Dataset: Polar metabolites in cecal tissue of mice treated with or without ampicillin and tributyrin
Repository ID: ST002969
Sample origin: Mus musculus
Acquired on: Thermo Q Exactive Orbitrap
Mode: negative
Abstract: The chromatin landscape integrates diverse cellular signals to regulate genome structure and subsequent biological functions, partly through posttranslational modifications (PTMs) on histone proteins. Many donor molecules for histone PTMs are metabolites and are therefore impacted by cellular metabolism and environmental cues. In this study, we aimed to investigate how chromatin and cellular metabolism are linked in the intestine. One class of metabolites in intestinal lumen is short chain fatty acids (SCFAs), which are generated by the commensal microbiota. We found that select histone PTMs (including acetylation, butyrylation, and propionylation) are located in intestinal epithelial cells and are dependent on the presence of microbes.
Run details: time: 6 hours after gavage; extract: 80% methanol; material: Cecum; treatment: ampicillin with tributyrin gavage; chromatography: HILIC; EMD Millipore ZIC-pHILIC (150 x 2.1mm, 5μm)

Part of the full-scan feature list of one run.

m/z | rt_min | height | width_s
297.280 | 2.15 | 1.0e5 | 11
421.272 | 2.15 | 1.0e5 | 7
205.160 | 2.15 | 9.3e4 | 16
355.264 | 2.15 | 9.0e4 | 12
384.222 | 2.15 | 8.2e4 | 7
58.006 | 2.15 | 6.9e4 | 11
345.244 | 2.15 | 6.2e4 | 12
483.251 | 2.16 | 5.0e5 | 7
695.464 | 2.16 | 4.9e5 | 12
678.485 | 2.16 | 4.5e5 | 9
447.288 | 2.16 | 3.8e5 | 7
546.321 | 2.16 | 3.3e5 | 7
808.551 | 2.16 | 3.1e5 | 11
686.544 | 2.16 | 3.0e5 | 7
532.269 | 2.16 | 2.8e5 | 11
768.493 | 2.16 | 2.8e5 | 11
671.144 | 2.16 | 2.6e5 | 11
561.489 | 2.16 | 2.4e5 | 12
723.981 | 2.16 | 2.3e5 | 7
635.525 | 2.16 | 2.2e5 | 12
580.269 | 2.16 | 2.2e5 | 7
627.153 | 2.16 | 2.2e5 | 7
560.336 | 2.16 | 2.2e5 | 12
450.232 | 2.16 | 2.1e5 | 7
603.391 | 2.16 | 1.9e5 | 11
447.275 | 2.16 | 1.1e5 | 9
598.344 | 2.16 | 1.1e5 | 11
417.286 | 2.18 | 3.8e5 | 14
299.259 | 2.18 | 3.8e5 | 21
390.286 | 2.18 | 3.2e5 | 16
356.263 | 2.18 | 2.9e5 | 9
244.101 | 2.18 | 2.6e5 | 9
236.096 | 2.18 | 2.6e5 | 9
241.057 | 2.18 | 1.9e5 | 14
395.274 | 2.18 | 1.9e5 | 7
255.106 | 2.18 | 1.7e5 | 9
357.301 | 2.18 | 1.6e5 | 11
371.280 | 2.18 | 1.6e5 | 11
413.197 | 2.18 | 1.5e5 | 11
275.144 | 2.18 | 1.4e5 | 7
